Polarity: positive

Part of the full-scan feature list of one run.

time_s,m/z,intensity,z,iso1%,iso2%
637,523.211,7.6e3,-,-,-
637,502.498,7.5e3,-,-,-
637,625.513,7.1e3,-,-,-
637,494.237,6.8e3,-,-,-
637,451.237,5.9e3,-,-,-
637,493.237,3.7e3,-,-,-
637,379.249,2.1e4,-,-,-
637,100.955,1.8e4,-,-,-
637,472.733,1.3e4,2,50,-
637,143.979,1.1e4,-,-,-
637,299.890,1.0e4,-,-,-
637,294.837,1.0e4,-,-,-
637,481.235,9.2e3,-,-,-
637,347.817,8.8e3,-,-,-
637,223.987,6.7e3,-,-,-
637,344.294,6.5e3,-,-,-
637,471.717,5.8e3,-,-,-
637,627.533,1.4e4,1,43,-
637,480.722,5.6e3,-,-,-
637,463.267,5.1e3,-,-,-
637,466.213,4.9e3,-,-,-
637,200.973,3.6e3,-,-,-
637,409.269,3.5e3,-,-,-
638,163.989,2.2e4,-,-,-
638,124.955,1.5e4,-,-,-
638,944.403,1.3e4,-,-,-
638,955.431,1.2e4,-,-,-
638,941.388,1.2e4,1,44,-
638,970.419,8.1e3,-,-,-
638,947.402,8.0e3,-,-,-
638,167.984,7.7e3,-,-,-
638,173.928,4.8e3,-,-,-
638,967.404,4.2e3,-,-,-
638,296.860,4.0e3,-,-,-
638,467.712,3.9e3,-,-,-
638,190.110,3.1e3,-,-,-
638,971.414,1.4e4,1,43,-
638,369.351,1.3e4,1,32,-
638,126.969,1.2e4,-,-,-
638,133.927,1.2e4,-,-,-
